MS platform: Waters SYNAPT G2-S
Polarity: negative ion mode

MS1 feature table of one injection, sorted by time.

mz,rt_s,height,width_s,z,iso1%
850.487,579,7.7e2,25,-,-
879.508,579,7.7e2,42,-,-
794.545,579,7.5e2,41,-,-
791.357,579,7.2e2,7,-,-
407.153,579,4.8e2,7,-,-
751.325,580,7.9e2,7,-,-
693.231,580,7.5e2,8,-,-
646.330,580,7.3e2,14,-,-
883.445,580,7.1e2,10,-,-
621.367,580,6.8e2,5,-,-
793.376,580,6.3e2,18,-,-
860.493,580,5.4e2,8,-,-
899.524,580,4.8e2,8,-,-
903.425,581,1.5e3,65,1,66
901.503,581,1.4e3,110,-,-
654.242,581,1.1e3,14,-,-
638.275,581,1.0e3,49,-,-
950.525,581,1.0e3,24,-,-
199.851,581,9.6e2,66,-,-
935.476,581,7.8e2,18,-,-
872.477,581,7.0e2,16,-,-
768.499,581,7.0e2,26,-,-
614.537,581,5.5e2,8,-,-
707.484,581,4.9e2,7,-,-
256.846,582,1.2e3,96,-,-
799.530,582,8.8e2,63,-,-
507.325,582,8.0e2,15,-,-
637.272,582,7.8e2,16,-,-
932.516,582,7.2e2,18,-,-
737.350,582,6.9e2,18,-,-
817.575,584,1.5e3,41,-,-
879.446,584,1.4e3,14,-,-
966.470,584,9.9e2,18,-,-
966.523,584,9.4e2,13,-,-
847.487,584,9.2e2,63,-,-
933.528,584,8.6e2,34,-,-
581.307,584,8.3e2,27,-,-
875.496,584,7.5e2,7,-,-
664.344,584,6.9e2,20,-,-
837.272,584,6.3e2,7,-,-
890.571,584,5.5e2,11,-,-
728.521,584,5.0e2,8,-,-
744.407,584,4.8e2,7,-,-
782.517,585,1.6e3,52,-,-
781.410,585,1.6e3,16,1,45
797.279,585,1.5e3,12,1,56
464.280,585,1.4e3,9,-,-
721.496,585,6.3e2,13,-,-
952.541,585,5.0e2,14,-,-
779.396,586,1.7e3,25,1,52
816.547,586,1.6e3,31,1,76
806.528,586,1.1e3,38,-,-
924.497,586,1.1e3,53,-,-
880.600,586,6.8e2,22,-,-
481.295,586,5.2e2,12,-,-
620.355,586,4.5e2,8,-,-
596.392,587,1.7e3,27,-,-
724.516,587,1.6e3,98,-,-
743.394,587,1.1e3,24,-,-
217.854,587,9.8e2,59,-,-
926.514,587,9.6e2,98,-,-
510.291,587,9.4e2,7,-,-
579.333,587,8.6e2,13,-,-
782.410,587,7.7e2,14,-,-
791.496,587,6.8e2,12,-,-
832.595,587,6.2e2,13,-,-
896.472,588,1.5e3,44,-,-
816.517,588,1.1e3,20,-,-
373.165,588,1.1e3,64,-,-
983.528,588,8.3e2,53,-,-
892.525,588,5.9e2,8,-,-
858.516,589,1.6e3,76,-,-
579.328,589,9.5e2,23,-,-
695.340,589,8.2e2,14,-,-
700.378,589,6.7e2,9,-,-
536.372,590,1.1e3,29,-,-
552.330,590,9.6e2,49,-,-
873.468,590,7.3e2,12,-,-
112.986,590,5.8e2,21,-,-
711.369,591,1.5e3,21,-,-
824.430,591,1.3e3,13,-,-
840.446,591,1.2e3,13,-,-
923.504,591,9.2e2,5,-,-
884.528,591,7.8e2,8,-,-
742.386,591,7.6e2,34,-,-
621.280,591,6.3e2,16,-,-
798.522,592,1.1e3,11,-,-
945.493,592,9.5e2,80,-,-
277.217,592,8.0e2,4,-,-
752.520,592,6.0e2,10,-,-
735.369,592,5.7e2,25,-,-
667.254,593,1.1e3,15,-,-
907.464,593,1.1e3,34,-,-
635.317,593,7.9e2,19,-,-
569.334,593,7.7e2,34,-,-
870.464,593,6.1e2,28,-,-
935.461,593,6.1e2,7,-,-
725.422,593,5.6e2,14,-,-
882.457,593,5.3e2,8,-,-
305.248,595,9.9e2,19,-,-
640.346,595,8.4e2,12,-,-
819.566,595,6.0e2,11,-,-
791.357,595,6.0e2,10,-,-
741.380,596,1.5e3,37,-,-
896.473,596,1.4e3,57,1,50
508.339,596,6.7e2,8,-,-
924.558,596,6.4e2,11,-,-
875.499,596,6.1e2,5,-,-
887.452,597,9.6e2,7,-,-
436.254,597,6.5e2,13,-,-
894.544,598,1.0e3,49,-,-
814.544,598,8.4e2,28,-,-
850.482,598,6.4e2,8,-,-
892.530,598,6.0e2,17,-,-
483.298,599,9.9e2,4,-,-
897.565,599,7.9e2,25,-,-
610.336,599,7.4e2,15,-,-
927.522,599,6.2e2,12,-,-
732.526,599,5.5e2,17,-,-
831.586,600,1.7e3,38,-,-
750.387,600,1.5e3,16,-,-
887.478,600,1.0e3,25,-,-
776.521,600,7.7e2,19,-,-
870.477,600,7.6e2,10,-,-
819.431,600,6.5e2,5,-,-
496.366,600,5.5e2,17,-,-
816.451,601,1.3e3,9,-,-
626.217,601,9.9e2,9,-,-
870.519,601,7.9e2,10,-,-
817.500,601,7.3e2,45,-,-
168.990,601,5.9e2,48,-,-
690.360,601,4.8e2,7,-,-
922.489,602,1.4e3,54,1,64
415.316,602,1.4e3,7,-,-
921.492,602,1.2e3,49,-,-
595.287,602,1.1e3,20,-,-
902.547,602,1.0e3,22,-,-
737.385,602,7.8e2,11,-,-
908.561,602,7.0e2,8,-,-
864.553,602,6.8e2,16,-,-
449.302,602,5.1e2,29,-,-
650.367,603,9.5e2,33,-,-
825.440,603,7.6e2,20,-,-
597.299,603,7.5e2,15,-,-
847.473,603,6.0e2,11,-,-
821.522,604,1.3e3,22,-,-
622.408,604,1.0e3,26,-,-
904.518,604,7.0e2,12,-,-
712.491,604,5.2e2,8,-,-
297.243,606,1.3e3,18,-,-
894.483,606,7.5e2,50,-,-
844.422,606,7.0e2,13,-,-
919.548,606,5.6e2,9,-,-
881.469,606,5.0e2,8,-,-
817.557,607,1.2e3,10,-,-
776.528,607,1.1e3,4,-,-
874.513,607,7.0e2,9,-,-
911.511,607,6.1e2,15,-,-
751.539,607,5.8e2,6,-,-
852.458,607,5.7e2,10,-,-
750.576,608,1.6e3,65,-,-
875.464,608,1.3e3,9,-,-
682.357,608,7.5e2,6,-,-
819.423,608,7.2e2,10,-,-
918.498,608,6.5e2,16,-,-
752.397,608,4.1e2,5,-,-
887.456,609,1.5e3,9,-,-
806.487,609,9.7e2,22,-,-
961.481,609,9.4e2,24,-,-
814.431,609,8.5e2,29,-,-
737.531,609,6.6e2,19,-,-
903.481,609,6.5e2,10,-,-
802.387,609,4.2e2,13,-,-
576.222,610,1.5e3,10,-,-
812.454,610,8.0e2,5,-,-
821.447,610,7.5e2,23,-,-
879.511,610,7.3e2,15,-,-
787.528,611,1.6e3,19,-,-
614.266,611,1.5e3,11,-,-
1180.856,611,1.2e3,10,1,71
874.503,611,9.2e2,10,-,-
908.541,611,6.9e2,8,-,-
490.356,611,6.5e2,29,-,-
872.452,612,1.7e3,52,-,-
520.376,612,1.5e3,17,1,40
817.448,612,1.3e3,40,-,-
533.291,612,9.1e2,44,-,-
933.535,612,6.9e2,12,-,-
962.480,612,6.6e2,61,-,-
966.469,612,6.2e2,24,-,-
831.444,612,5.7e2,14,-,-
568.265,612,5.4e2,13,-,-
851.464,613,1.2e3,40,-,-
821.428,613,1.0e3,21,-,-
777.529,613,7.5e2,14,-,-
822.497,613,7.3e2,15,-,-
805.424,613,5.9e2,12,-,-
981.440,613,5.1e2,8,-,-
508.339,613,5.1e2,19,-,-
798.534,614,1.2e3,20,-,-
630.237,614,1.1e3,5,-,-
1027.501,614,6.9e2,61,-,-
248.080,614,6.7e2,7,-,-
818.488,614,6.7e2,8,-,-
807.500,614,6.0e2,7,-,-
808.504,614,5.7e2,19,-,-
620.302,614,5.3e2,9,-,-
815.433,614,5.0e2,8,-,-
840.438,615,1.6e3,26,-,-
838.545,615,1.5e3,9,-,-
966.522,615,9.7e2,61,-,-
690.556,615,8.8e2,69,-,-
751.397,615,7.7e2,25,-,-
497.323,615,7.4e2,7,-,-
817.528,615,6.9e2,8,-,-
842.514,615,6.0e2,11,-,-
638.365,615,5.9e2,7,-,-
846.475,615,5.7e2,7,-,-
781.554,615,5.7e2,5,-,-
764.396,615,5.1e2,10,-,-
929.536,615,4.8e2,10,-,-
724.518,617,1.4e3,34,-,-
620.355,617,1.2e3,13,-,-
925.493,617,8.6e2,34,1,60
891.486,617,7.8e2,25,-,-
924.498,617,6.8e2,13,-,-
728.520,617,6.1e2,10,-,-
961.469,617,5.9e2,5,-,-
873.455,618,1.4e3,35,-,-
929.498,618,6.4e2,9,-,-
339.199,618,5.6e2,9,-,-
495.308,619,9.9e2,16,-,-
950.527,619,8.6e2,78,1,84
624.221,619,7.1e2,18,-,-
880.482,619,6.3e2,11,-,-
578.345,620,1.4e3,43,-,-
906.455,620,1.4e3,77,-,-
903.491,620,7.6e2,7,-,-
756.517,620,7.2e2,11,-,-
762.420,620,5.1e2,9,-,-
666.395,620,4.9e2,5,-,-
437.266,621,1.7e3,97,1,36
582.346,621,1.2e3,15,-,-
849.528,621,1.2e3,6,-,-
870.475,621,1.1e3,63,-,-
719.526,621,1.0e3,9,-,-
899.522,621,6.6e2,17,-,-
136.892,621,6.4e2,52,-,-
719.466,621,6.2e2,14,-,-
794.570,622,1.3e3,6,-,-
807.428,622,8.8e2,18,-,-
801.536,622,8.2e2,11,-,-
806.488,622,7.2e2,7,-,-
875.552,622,7.0e2,10,-,-
791.492,622,6.9e2,6,-,-
768.500,622,6.7e2,29,-,-
688.490,622,6.5e2,32,-,-
790.493,622,6.5e2,7,-,-
411.383,622,5.7e2,10,-,-
930.605,622,5.6e2,17,-,-
944.481,622,5.3e2,16,-,-
777.545,622,5.3e2,7,-,-
664.383,622,5.2e2,14,-,-
337.204,622,4.5e2,16,-,-
893.477,623,1.6e3,37,-,-
909.563,623,1.3e3,17,-,-
792.525,623,1.2e3,9,-,-
816.524,623,7.9e2,10,-,-
965.426,623,7.4e2,37,-,-
844.420,623,6.5e2,10,-,-
653.388,623,6.3e2,14,-,-
638.331,623,5.9e2,11,-,-
895.548,623,5.9e2,8,-,-
835.437,623,4.8e2,11,-,-
816.445,624,1.6e3,43,-,-
884.522,624,1.2e3,10,-,-
568.360,624,9.4e2,32,-,-
539.300,624,7.9e2,42,-,-
897.482,624,7.5e2,18,-,-
923.501,624,7.3e2,14,-,-
841.440,624,7.3e2,34,-,-
722.384,624,6.1e2,14,-,-
610.332,624,5.0e2,8,-,-
933.527,625,1.2e3,48,-,-
953.533,625,7.2e2,17,-,-
817.581,625,6.9e2,8,-,-
1167.867,625,6.6e2,27,-,-
892.437,625,4.8e2,17,-,-
564.329,626,1.5e3,15,-,-
820.439,626,9.6e2,32,1,71
618.475,626,9.4e2,29,-,-
283.110,626,9.0e2,5,-,-
822.529,626,8.5e2,18,-,-
833.447,626,8.5e2,38,-,-
966.428,626,6.9e2,13,-,-
874.539,626,4.8e2,13,-,-
295.227,628,1.4e3,22,-,-
961.474,628,1.1e3,29,-,-
756.552,628,7.2e2,71,-,-
819.571,628,6.8e2,10,-,-
892.522,628,5.3e2,8,-,-
908.555,629,1.2e3,26,-,-
718.355,629,7.4e2,23,-,-
836.439,629,7.3e2,26,-,-
708.408,629,6.9e2,7,-,-
936.462,629,6.2e2,22,-,-
873.462,630,1.3e3,11,-,-
595.361,630,1.0e3,17,-,-
918.493,630,8.7e2,13,-,-
898.570,630,7.9e2,12,-,-
894.542,630,7.9e2,48,-,-
814.538,630,7.8e2,10,-,-
650.364,630,7.7e2,6,-,-
880.479,630,7.0e2,22,-,-
923.485,630,5.7e2,11,-,-
778.506,630,5.6e2,12,-,-
912.468,630,5.1e2,7,-,-
502.287,630,4.5e2,7,-,-
793.504,631,1.4e3,10,-,-
780.559,631,1.3e3,12,-,-
660.387,631,1.0e3,16,-,-
898.502,631,7.0e2,28,-,-
903.428,631,6.6e2,13,-,-
808.544,631,6.3e2,15,-,-
935.458,631,6.3e2,28,-,-
781.489,631,5.5e2,8,-,-
814.441,631,5.5e2,9,-,-
752.521,631,5.4e2,17,-,-
952.585,631,5.1e2,7,-,-
422.228,631,4.4e2,8,-,-
495.270,631,4.2e2,6,-,-
951.540,632,1.3e3,90,-,-
899.522,632,7.1e2,8,-,-
864.545,632,6.7e2,9,-,-
736.517,632,6.6e2,16,-,-
841.454,632,4.8e2,8,-,-
903.477,632,4.7e2,7,-,-
815.431,632,4.4e2,11,-,-
1000.482,633,1.5e3,51,1,68
932.518,633,1.4e3,20,-,-
753.423,633,1.1e3,15,-,-
909.572,633,9.6e2,16,-,-
795.522,633,8.8e2,14,-,-
849.556,633,8.2e2,8,-,-
777.554,633,6.3e2,15,-,-
822.555,633,4.9e2,6,-,-
609.322,634,1.1e3,24,-,-
780.497,634,1.0e3,5,-,-
790.424,634,5.4e2,14,-,-
893.481,635,1.4e3,44,-,-
818.451,635,9.5e2,16,-,-
907.477,635,9.1e2,29,-,-
912.567,635,7.0e2,22,-,-
789.417,635,6.6e2,14,-,-
805.518,635,6.5e2,16,-,-
791.500,635,5.7e2,8,-,-
498.260,635,4.9e2,25,-,-
948.511,636,1.3e3,53,-,-
898.487,636,1.1e3,22,-,-
988.488,636,9.8e2,30,-,-
297.242,636,7.6e2,9,-,-
819.563,636,7.4e2,10,-,-
814.428,636,7.4e2,31,-,-
882.450,636,6.9e2,20,-,-
904.478,636,6.0e2,13,-,-
931.495,636,5.0e2,10,-,-
751.539,637,9.4e2,28,-,-
952.544,637,7.6e2,41,-,-
806.430,637,6.7e2,21,-,-
736.488,637,5.6e2,22,-,-
868.560,637,5.6e2,13,-,-
880.441,639,1.1e3,35,-,-
846.535,639,1.1e3,15,-,-
905.503,639,8.6e2,6,-,-
794.536,639,8.1e2,28,-,-
635.377,639,8.1e2,10,-,-
847.562,639,4.4e2,10,-,-
964.507,640,1.2e3,31,-,-
653.389,640,9.5e2,45,-,-
876.470,640,8.7e2,25,-,-
688.492,640,8.6e2,52,-,-
880.509,640,7.7e2,23,-,-
722.425,640,7.1e2,11,-,-
804.413,640,5.8e2,8,-,-
735.372,640,5.7e2,25,-,-
321.211,640,5.3e2,9,-,-
734.296,640,4.8e2,6,-,-
690.358,640,4.5e2,8,-,-
411.384,640,4.5e2,20,-,-
662.330,641,1.2e3,14,-,-
821.433,641,1.1e3,13,-,-
777.525,641,9.4e2,67,-,-
891.436,641,8.2e2,11,1,78
805.486,641,6.8e2,8,-,-
818.516,641,6.5e2,20,-,-
758.387,641,5.6e2,13,-,-
604.360,641,4.7e2,9,-,-
987.485,642,1.6e3,51,1,51
527.298,642,1.3e3,4,-,-
634.370,642,1.2e3,15,-,-
